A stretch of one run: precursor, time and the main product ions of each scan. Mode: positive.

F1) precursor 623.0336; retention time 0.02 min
peak 269.940 5, peak 287.949 7, peak 289.946 7, peak 290.932 6, peak 291.941 6, peak 311.947 5, peak 331.955 12, peak 333.946 5,
peak 351.963 8, peak 353.962 5, peak 393.970 22, peak 413.977 13, peak 415.972 14, peak 455.985 22, peak 457.979 7, peak 475.996 23,
peak 477.992 36, peak 478.975 6, peak 540.009 100, peak 541.009 13, peak 558.017 31, peak 623.034 88

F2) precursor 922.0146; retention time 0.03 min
peak 301.116 8, peak 301.145 15, peak 790.032 5, peak 922.017 100

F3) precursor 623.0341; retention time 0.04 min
peak 204.975 5, peak 274.932 4, peak 289.943 8, peak 290.931 5, peak 329.957 7, peak 331.958 16, peak 333.950 5, peak 351.960 10,
peak 353.951 4, peak 393.970 20, peak 413.978 12, peak 415.974 14, peak 455.991 24, peak 457.986 6, peak 475.995 25, peak 477.988 39,
peak 478.983 5, peak 540.005 100, peak 541.009 13, peak 558.017 34, peak 559.017 4, peak 623.033 99

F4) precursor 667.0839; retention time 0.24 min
peak 135.007 8, peak 158.968 18, peak 226.917 6, peak 226.951 48, peak 242.922 9, peak 288.920 7, peak 294.926 6, peak 327.230 8,
peak 336.923 6, peak 377.215 5, peak 430.914 8, peak 477.998 7, peak 540.010 6, peak 621.876 13, peak 622.032 100, peak 622.922 7,
peak 623.043 22

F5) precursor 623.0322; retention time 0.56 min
peak 269.937 5, peak 289.940 8, peak 290.927 5, peak 291.936 6, peak 331.955 11, peak 333.952 4, peak 351.959 12, peak 353.958 7,
peak 373.962 6, peak 393.971 27, peak 395.968 7, peak 413.976 18, peak 415.975 16, peak 455.988 19, peak 457.978 6, peak 475.992 24,
peak 477.991 48, peak 478.979 7, peak 540.005 100, peak 541.009 12, peak 558.018 36, peak 623.032 98

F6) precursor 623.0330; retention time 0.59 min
peak 269.937 5, peak 287.949 5, peak 289.944 8, peak 291.942 4, peak 331.956 12, peak 351.962 9, peak 353.950 5, peak 393.973 22,
peak 395.970 5, peak 413.980 15, peak 415.974 11, peak 416.962 4, peak 455.989 19, peak 457.984 4, peak 475.991 22, peak 477.991 38,
peak 478.985 5, peak 540.007 96, peak 541.007 13, peak 558.018 35, peak 623.031 100

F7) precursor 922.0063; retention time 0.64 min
peak 181.082 5, peak 300.993 4, peak 301.134 6, peak 346.805 5, peak 704.354 4, peak 922.009 100

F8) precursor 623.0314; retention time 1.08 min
peak 269.940 5, peak 287.945 6, peak 289.942 7, peak 331.953 11, peak 351.962 9, peak 353.957 5, peak 373.966 5, peak 393.969 26,
peak 395.966 6, peak 413.975 17, peak 415.973 16, peak 416.962 5, peak 455.990 18, peak 457.982 6, peak 475.993 21, peak 477.990 36,
peak 478.980 5, peak 540.006 98, peak 541.008 14, peak 558.015 35, peak 559.023 5, peak 623.033 100

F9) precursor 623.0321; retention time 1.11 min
peak 125.992 5, peak 287.946 5, peak 289.943 7, peak 290.924 4, peak 291.942 4, peak 329.958 6, peak 331.951 10, peak 351.961 10,
peak 353.955 5, peak 373.965 5, peak 393.970 19, peak 395.967 6, peak 413.975 14, peak 415.970 14, peak 455.988 19, peak 457.985 7,
peak 475.995 24, peak 477.991 34, peak 540.006 100, peak 541.009 12, peak 558.019 37, peak 623.031 95

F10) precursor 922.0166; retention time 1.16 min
peak 301.141 12, peak 426.455 5, peak 553.492 4, peak 644.009 5, peak 677.945 6, peak 922.013 100

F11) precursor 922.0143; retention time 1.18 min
peak 301.133 6, peak 349.061 5, peak 349.870 5, peak 455.878 5, peak 677.988 6, peak 681.343 6, peak 791.987 5, peak 922.018 100

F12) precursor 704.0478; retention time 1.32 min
peak 504.954 6, peak 581.969 6, peak 601.994 7, peak 602.044 11, peak 603.044 6, peak 643.901 10, peak 644.008 100, peak 645.003 18

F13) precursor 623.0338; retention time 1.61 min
peak 269.943 5, peak 287.948 5, peak 289.944 10, peak 329.960 5, peak 331.952 12, peak 333.949 6, peak 351.965 10, peak 353.956 6,
peak 373.968 6, peak 393.972 21, peak 413.978 18, peak 415.970 14, peak 455.987 20, peak 457.980 7, peak 475.994 23, peak 477.988 41,
peak 478.985 5, peak 540.007 100, peak 541.011 12, peak 558.019 33, peak 559.018 5, peak 623.033 96

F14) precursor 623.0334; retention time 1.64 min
peak 125.994 4, peak 269.938 5, peak 289.945 9, peak 291.935 6, peak 331.953 12, peak 351.958 8, peak 353.951 5, peak 373.965 4,
peak 393.969 20, peak 413.976 16, peak 415.969 13, peak 416.956 5, peak 455.986 20, peak 457.983 6, peak 475.993 21, peak 477.989 43,
peak 478.989 5, peak 540.008 98, peak 541.008 13, peak 558.019 31, peak 623.032 100

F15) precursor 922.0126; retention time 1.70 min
peak 301.140 13, peak 303.195 5, peak 789.996 5, peak 922.015 100

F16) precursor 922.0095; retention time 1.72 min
peak 301.105 5, peak 301.140 4, peak 309.021 7, peak 578.395 4, peak 621.971 4, peak 922.010 100

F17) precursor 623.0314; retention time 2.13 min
peak 269.939 5, peak 287.946 5, peak 289.941 7, peak 290.917 5, peak 331.955 17, peak 351.958 8, peak 373.968 5, peak 391.976 6,
peak 393.970 25, peak 395.967 5, peak 413.975 15, peak 415.972 14, peak 455.990 21, peak 457.983 6, peak 475.994 24, peak 477.989 45,
peak 539.884 5, peak 540.005 100, peak 541.004 13, peak 558.017 36, peak 559.023 5, peak 623.032 95

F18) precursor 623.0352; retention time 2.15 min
peak 289.941 7, peak 290.932 6, peak 291.941 5, peak 329.960 4, peak 331.951 11, peak 351.959 7, peak 353.960 5, peak 393.971 21,
peak 395.971 7, peak 413.978 12, peak 415.974 18, peak 455.988 21, peak 457.986 7, peak 475.994 20, peak 477.914 4, peak 477.990 38,
peak 478.978 5, peak 540.007 95, peak 541.007 13, peak 558.016 34, peak 559.018 5, peak 623.034 100

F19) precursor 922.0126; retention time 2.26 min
peak 199.050 5, peak 301.135 6, peak 643.988 5, peak 790.030 5, peak 922.018 100

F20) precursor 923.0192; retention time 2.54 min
peak 168.065 9, peak 301.011 6, peak 301.072 100, peak 302.074 31, peak 303.072 9, peak 323.063 7, peak 644.018 7, peak 657.984 6,
peak 770.649 7, peak 789.995 10, peak 923.010 34

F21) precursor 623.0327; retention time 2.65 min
peak 269.940 6, peak 289.940 6, peak 291.942 5, peak 311.946 4, peak 331.956 13, peak 333.947 5, peak 351.957 9, peak 373.967 5,
peak 393.966 22, peak 413.977 16, peak 415.972 13, peak 416.965 5, peak 455.989 15, peak 457.982 5, peak 475.995 20, peak 477.990 38,
peak 478.989 5, peak 539.897 5, peak 540.006 100, peak 541.011 13, peak 558.016 33, peak 623.032 94

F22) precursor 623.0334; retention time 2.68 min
peak 269.940 5, peak 287.948 5, peak 289.944 8, peak 290.929 5, peak 292.921 4, peak 331.956 14, peak 333.951 5, peak 351.963 7,
peak 353.953 6, peak 373.967 6, peak 393.970 23, peak 413.978 14, peak 415.973 13, peak 455.990 20, peak 457.989 6, peak 475.992 23,
peak 477.990 34, peak 478.988 5, peak 540.006 100, peak 541.011 13, peak 558.019 36, peak 623.033 100

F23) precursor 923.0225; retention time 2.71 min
peak 169.986 14, peak 301.066 100, peak 301.132 28, peak 302.074 51, peak 302.140 18, peak 349.065 19, peak 489.024 15, peak 644.017 20,
peak 679.968 15, peak 692.879 14, peak 790.009 18, peak 923.022 96

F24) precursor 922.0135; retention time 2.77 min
peak 151.016 4, peak 301.076 10, peak 301.132 7, peak 621.980 4, peak 643.944 4, peak 644.029 4, peak 789.997 5, peak 922.012 100

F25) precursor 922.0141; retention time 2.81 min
peak 284.045 5, peak 301.076 7, peak 301.137 14, peak 565.962 5, peak 816.026 5, peak 843.937 5, peak 922.016 100

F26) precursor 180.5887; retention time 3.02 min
peak 98.101 33, peak 135.036 35, peak 148.057 31, peak 149.027 54, peak 155.066 30, peak 163.042 69, peak 163.063 100, peak 163.096 37,
peak 176.988 41

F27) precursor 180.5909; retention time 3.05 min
peak 107.974 26, peak 121.031 40, peak 123.071 39, peak 136.060 52, peak 143.059 19, peak 148.049 19, peak 149.022 60, peak 154.008 19,
peak 154.075 20, peak 155.064 22, peak 161.038 32, peak 163.022 22, peak 163.047 44, peak 163.069 100, peak 174.067 29, peak 175.069 26,
peak 176.019 25

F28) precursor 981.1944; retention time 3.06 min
peak 316.181 24, peak 317.183 7, peak 360.171 100, peak 361.173 23

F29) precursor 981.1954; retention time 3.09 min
peak 316.182 28, peak 317.182 5, peak 360.110 9, peak 360.171 100, peak 361.179 28, peak 362.171 4

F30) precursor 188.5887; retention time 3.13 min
peak 133.021 63, peak 173.080 100

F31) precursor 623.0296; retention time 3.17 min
peak 289.944 6, peak 290.927 5, peak 291.940 5, peak 309.954 4, peak 331.953 13, peak 333.951 4, peak 351.959 9, peak 352.943 5,
peak 353.957 5, peak 373.967 6, peak 393.969 26, peak 413.973 14, peak 415.971 14, peak 455.986 18, peak 457.983 8, peak 475.995 21,
peak 477.990 42, peak 478.989 5, peak 540.005 100, peak 541.012 11, peak 558.020 38, peak 623.032 88

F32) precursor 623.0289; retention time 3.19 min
peak 204.975 4, peak 287.947 5, peak 289.945 7, peak 291.942 6, peak 329.960 4, peak 331.956 11, peak 333.951 5, peak 351.960 8,
peak 353.957 6, peak 373.966 7, peak 393.971 22, peak 395.966 4, peak 413.975 11, peak 415.971 15, peak 455.988 19, peak 457.987 7,
peak 475.989 20, peak 477.990 34, peak 540.006 100, peak 541.011 11, peak 558.016 33, peak 623.033 88

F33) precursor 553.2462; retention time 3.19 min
peak 437.232 4, peak 495.148 2, peak 495.243 33, peak 496.239 6, peak 553.244 100

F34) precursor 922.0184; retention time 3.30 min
peak 301.144 12, peak 303.144 4, peak 570.026 4, peak 665.076 4, peak 789.979 5, peak 790.917 4, peak 922.017 100

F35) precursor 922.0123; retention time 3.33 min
peak 301.140 6, peak 378.084 5, peak 880.042 4, peak 922.016 100

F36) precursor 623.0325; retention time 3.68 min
peak 125.994 5, peak 287.945 7, peak 289.947 6, peak 290.929 5, peak 291.942 5, peak 331.954 13, peak 351.963 9, peak 353.955 5,
peak 393.969 21, peak 395.963 4, peak 413.977 17, peak 415.974 16, peak 455.990 22, peak 457.978 7, peak 475.993 19, peak 477.991 41,
peak 478.986 6, peak 540.005 99, peak 541.005 10, peak 558.015 33, peak 623.034 100

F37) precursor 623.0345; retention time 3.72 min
peak 204.975 4, peak 269.938 4, peak 289.945 9, peak 291.935 4, peak 292.923 5, peak 311.952 5, peak 331.954 15, peak 351.958 10,
peak 373.966 4, peak 393.971 21, peak 395.967 4, peak 413.980 18, peak 415.975 14, peak 455.987 20, peak 457.985 8, peak 475.997 22,
peak 477.990 43, peak 540.006 100, peak 541.012 13, peak 558.017 33, peak 559.018 5, peak 623.033 90

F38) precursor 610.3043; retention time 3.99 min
peak 135.116 5, peak 148.004 12, peak 227.923 5, peak 268.059 5, peak 268.180 5, peak 271.211 5, peak 306.092 5, peak 449.270 7,
peak 467.263 6, peak 468.281 5, peak 487.226 11, peak 487.301 100, peak 488.310 20, peak 489.323 5, peak 539.259 8, peak 557.275 5,
peak 574.237 5, peak 574.317 5, peak 576.274 5, peak 589.274 5, peak 592.289 5, peak 594.300 6

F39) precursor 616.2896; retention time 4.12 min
peak 208.076 1, peak 270.130 2, peak 282.042 2, peak 300.047 4, peak 301.122 1, peak 376.262 1, peak 427.148 2, peak 458.113 2,
peak 546.269 2, peak 562.138 2, peak 562.259 4, peak 563.226 1, peak 582.265 1, peak 585.278 1, peak 586.128 1, peak 586.273 6,
peak 587.282 5, peak 592.270 1, peak 610.231 2, peak 610.267 4, peak 614.270 2, peak 616.286 100

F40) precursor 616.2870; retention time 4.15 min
peak 108.014 3, peak 169.981 3, peak 201.111 3, peak 227.147 3, peak 247.097 3, peak 247.925 3, peak 337.109 5, peak 345.143 3,
peak 490.187 3, peak 524.240 3, peak 570.064 3, peak 578.219 3, peak 586.255 7, peak 586.288 10, peak 587.287 5, peak 592.237 4,
peak 600.210 3, peak 610.231 3, peak 610.278 5, peak 614.202 3, peak 614.292 4, peak 616.290 100

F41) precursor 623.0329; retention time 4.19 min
peak 269.936 5, peak 287.949 5, peak 289.943 8, peak 290.931 6, peak 291.941 6, peak 311.947 5, peak 331.956 13, peak 351.965 9,
peak 353.958 5, peak 393.971 26, peak 395.971 5, peak 413.976 17, peak 415.971 15, peak 455.985 20, peak 457.982 7, peak 475.991 26,
peak 477.987 36, peak 478.984 5, peak 540.006 100, peak 541.010 14, peak 558.016 36, peak 623.031 86

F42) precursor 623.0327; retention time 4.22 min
peak 269.936 5, peak 289.944 7, peak 291.940 6, peak 331.952 16, peak 333.951 6, peak 349.970 6, peak 351.963 15, peak 352.944 5,
peak 373.966 5, peak 393.971 28, peak 395.967 6, peak 413.979 20, peak 415.972 18, peak 455.989 22, peak 457.982 6, peak 475.995 24,
peak 477.989 39, peak 478.990 6, peak 540.006 100, peak 541.010 13, peak 558.015 38, peak 623.031 94

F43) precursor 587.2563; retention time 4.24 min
peak 236.066 9, peak 238.056 5, peak 248.976 5, peak 251.176 6, peak 253.204 6, peak 255.212 5, peak 283.109 6, peak 316.047 6,
peak 335.236 5, peak 375.255 7, peak 460.217 5, peak 469.217 5, peak 504.261 6, peak 522.305 5, peak 552.264 5, peak 558.029 9,
peak 568.300 5, peak 569.234 13, peak 583.309 6, peak 584.248 6, peak 585.235 7, peak 587.255 100

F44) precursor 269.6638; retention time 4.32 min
peak 108.013 20, peak 119.088 13, peak 126.023 100, peak 128.020 14, peak 135.120 12, peak 145.104 13, peak 147.118 16, peak 157.102 12,
peak 159.118 26, peak 161.136 18, peak 171.115 18, peak 173.126 17, peak 185.135 17, peak 187.146 14, peak 197.133 14, peak 199.142 13,
peak 213.161 12, peak 225.164 12, peak 239.181 12, peak 251.181 19, peak 253.196 34, peak 255.209 27

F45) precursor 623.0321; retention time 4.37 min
peak 269.938 5, peak 287.948 4, peak 289.945 6, peak 331.956 12, peak 333.950 5, peak 351.961 9, peak 353.953 5, peak 393.970 23,
peak 395.963 5, peak 413.977 14, peak 415.975 14, peak 455.987 19, peak 457.981 6, peak 475.994 22, peak 477.990 39, peak 478.992 6,
peak 540.005 99, peak 541.004 11, peak 558.017 34, peak 559.019 4, peak 623.031 100

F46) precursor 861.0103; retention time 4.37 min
peak 238.075 33, peak 253.195 13, peak 255.210 27, peak 266.107 11, peak 271.205 15, peak 377.285 11, peak 395.292 13, peak 413.302 9,
peak 502.298 66, peak 503.302 22, peak 504.291 7, peak 520.310 61, peak 521.309 22, peak 538.318 51, peak 539.325 21, peak 540.323 8,
peak 556.328 88, peak 557.332 28, peak 558.332 8, peak 574.339 100, peak 575.344 33, peak 576.343 13

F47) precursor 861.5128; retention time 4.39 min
peak 238.076 49, peak 253.197 18, peak 255.211 32, peak 266.106 14, peak 271.203 17, peak 273.224 11, peak 377.276 11, peak 395.298 16,
peak 471.309 13, peak 502.292 82, peak 503.302 33, peak 520.307 80, peak 521.306 30, peak 522.307 11, peak 538.324 46, peak 539.321 20,
peak 556.329 100, peak 557.329 27, peak 558.331 11, peak 574.337 89, peak 575.341 28, peak 576.338 16

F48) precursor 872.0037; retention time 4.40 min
peak 238.069 16, peak 255.218 14, peak 271.211 15, peak 377.276 14, peak 471.308 76, peak 472.313 44, peak 502.263 15, peak 502.302 32,
peak 503.306 15, peak 520.309 25, peak 521.310 10, peak 538.322 30, peak 539.325 11, peak 556.329 40, peak 557.339 9, peak 574.341 43,
peak 575.349 17, peak 578.312 19, peak 596.322 100, peak 597.327 26, peak 598.337 12, peak 618.312 14

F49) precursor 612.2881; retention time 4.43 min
peak 131.094 4, peak 148.002 6, peak 249.163 4, peak 255.190 4, peak 377.286 6, peak 395.305 5, peak 502.321 5, peak 520.157 4,
peak 569.242 8, peak 574.238 6, peak 576.240 4, peak 576.289 4, peak 587.251 6, peak 592.245 4, peak 593.247 4, peak 594.251 14,
peak 594.288 25, peak 595.253 5, peak 595.290 4, peak 600.288 5, peak 610.246 14, peak 612.286 100

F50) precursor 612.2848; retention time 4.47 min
peak 269.202 2, peak 381.321 2, peak 491.305 2, peak 556.214 2, peak 565.277 2, peak 569.257 7, peak 571.248 4, peak 572.267 2,
peak 574.232 2, peak 576.251 2, peak 577.269 2, peak 587.247 2, peak 590.270 2, peak 592.248 4, peak 594.198 3, peak 594.262 11,
peak 595.248 3, peak 595.278 3, peak 596.277 2, peak 600.283 3, peak 610.264 2, peak 612.284 100

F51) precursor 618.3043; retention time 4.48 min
peak 287.954 7, peak 289.943 10, peak 290.927 7, peak 311.948 5, peak 329.949 6, peak 331.954 11, peak 333.944 5, peak 351.963 11,
peak 353.955 8, peak 373.960 7, peak 393.969 24, peak 413.979 20, peak 415.975 12, peak 416.960 6, peak 455.991 19, peak 457.989 6,
peak 475.992 24, peak 477.987 38, peak 540.006 100, peak 558.021 37, peak 616.262 6, peak 618.302 75

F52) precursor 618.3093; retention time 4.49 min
peak 125.993 5, peak 245.939 5, peak 269.935 7, peak 289.943 6, peak 311.946 4, peak 329.966 4, peak 331.951 11, peak 333.952 7,
peak 351.960 9, peak 353.948 6, peak 393.970 22, peak 413.983 13, peak 415.976 17, peak 455.992 26, peak 457.985 7, peak 475.997 24,
peak 477.991 34, peak 504.316 4, peak 540.005 100, peak 558.013 31, peak 616.289 7, peak 618.305 68

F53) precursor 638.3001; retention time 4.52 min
peak 126.023 24, peak 143.088 7, peak 145.101 18, peak 146.107 6, peak 147.119 9, peak 159.120 17, peak 161.132 8, peak 171.119 11,
peak 185.135 6, peak 241.202 12, peak 250.113 18, peak 253.197 16, peak 255.207 11, peak 269.186 7, peak 281.231 7, peak 379.300 54,
peak 380.297 17, peak 504.313 100, peak 505.318 34, peak 506.312 11, peak 522.330 17, peak 523.334 6

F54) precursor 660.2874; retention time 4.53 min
peak 130.033 5, peak 148.006 100, peak 149.007 5, peak 149.994 6, peak 150.014 5, peak 189.033 6, peak 356.161 5, peak 401.290 8,
peak 432.211 6, peak 437.301 6, peak 526.297 93, peak 527.299 38, peak 528.299 9, peak 544.219 5, peak 544.268 15, peak 544.310 27,
peak 545.305 11, peak 562.320 34, peak 564.301 6, peak 580.314 7, peak 585.305 5, peak 589.249 5

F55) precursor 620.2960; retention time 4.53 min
peak 125.993 5, peak 269.941 5, peak 287.949 6, peak 289.944 10, peak 290.929 5, peak 331.952 13, peak 333.952 6, peak 349.956 5,
peak 351.957 10, peak 353.951 5, peak 393.970 21, peak 413.978 19, peak 415.973 15, peak 455.988 22, peak 457.983 9, peak 475.991 21,
peak 477.989 45, peak 478.981 6, peak 540.007 100, peak 541.009 12, peak 558.013 35, peak 618.306 31

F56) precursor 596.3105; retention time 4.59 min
peak 148.004 39, peak 253.194 11, peak 435.295 9, peak 453.296 16, peak 471.307 75, peak 472.306 23, peak 473.314 13, peak 504.319 7,
peak 542.282 59, peak 543.281 14, peak 558.253 8, peak 560.304 35, peak 561.258 13, peak 562.312 9, peak 576.268 26, peak 577.287 10,
peak 578.282 100, peak 579.290 34, peak 580.291 8, peak 593.263 12, peak 594.176 9, peak 594.283 96

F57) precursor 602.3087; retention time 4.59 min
peak 148.006 4, peak 213.160 2, peak 250.114 2, peak 253.200 7, peak 280.043 2, peak 471.309 2, peak 504.269 2, peak 547.262 3,
peak 548.273 3, peak 549.276 2, peak 558.027 3, peak 560.242 2, peak 564.274 4, peak 566.286 3, peak 576.248 3, peak 578.275 3,
peak 597.289 2, peak 599.303 2, peak 600.153 3, peak 600.204 4, peak 600.295 43, peak 602.305 100

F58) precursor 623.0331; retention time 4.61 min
peak 289.944 8, peak 290.932 4, peak 331.956 11, peak 333.952 4, peak 351.960 9, peak 373.966 4, peak 393.971 21, peak 413.975 14,
peak 415.973 15, peak 455.989 19, peak 457.987 6, peak 475.996 22, peak 477.991 38, peak 478.987 5, peak 540.006 100, peak 541.010 12,
peak 558.018 36, peak 559.021 4, peak 623.031 97

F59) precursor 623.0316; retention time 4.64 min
peak 125.994 4, peak 287.949 4, peak 289.943 7, peak 290.929 5, peak 291.940 5, peak 331.953 11, peak 351.959 9, peak 353.953 4,
peak 373.966 5, peak 393.971 18, peak 395.965 4, peak 413.977 13, peak 415.972 14, peak 455.988 19, peak 457.985 7, peak 475.996 23,
peak 477.989 38, peak 478.987 6, peak 540.007 100, peak 541.011 11, peak 558.018 31, peak 623.031 91

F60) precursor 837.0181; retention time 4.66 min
peak 238.076 5, peak 316.158 6, peak 379.299 8, peak 397.311 6, peak 504.313 100, peak 505.317 32, peak 506.316 10, peak 522.324 43,
peak 523.326 15, peak 540.334 54, peak 541.338 18, peak 542.337 5, peak 558.345 19, peak 559.347 7

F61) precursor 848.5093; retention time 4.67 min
peak 148.005 23, peak 238.076 5, peak 250.111 5, peak 255.214 5, peak 316.160 6, peak 379.298 9, peak 437.300 5, peak 473.323 5,
peak 504.314 83, peak 505.317 28, peak 506.316 8, peak 522.325 33, peak 523.328 10, peak 540.335 34, peak 541.340 14, peak 558.343 11,
peak 562.316 23, peak 563.319 7, peak 580.328 100, peak 581.332 31, peak 582.332 12

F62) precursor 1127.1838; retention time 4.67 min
peak 504.314 29, peak 505.318 12, peak 522.322 27, peak 523.325 8, peak 540.334 70, peak 541.341 22, peak 542.340 8, peak 558.344 53,
peak 559.349 19, peak 560.350 7, peak 562.321 14, peak 580.326 100, peak 581.331 35, peak 582.330 12, peak 683.363 7, peak 990.679 6,
peak 1012.661 9, peak 1013.660 5

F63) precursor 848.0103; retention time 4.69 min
peak 148.005 23, peak 238.078 5, peak 255.211 5, peak 316.158 4, peak 379.300 8, peak 397.309 5, peak 437.297 5, peak 473.318 5,
peak 504.315 88, peak 505.314 29, peak 506.311 7, peak 522.323 34, peak 523.331 11, peak 540.334 41, peak 541.340 11, peak 542.334 5,
peak 558.338 9, peak 562.319 21, peak 563.312 6, peak 580.326 100, peak 581.330 35, peak 582.336 11

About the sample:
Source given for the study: animalia
Acquired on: maXis
Preparation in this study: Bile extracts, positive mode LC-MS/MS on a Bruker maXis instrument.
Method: positive mode LC-MS/MS, maXis
Material: bile
Dataset: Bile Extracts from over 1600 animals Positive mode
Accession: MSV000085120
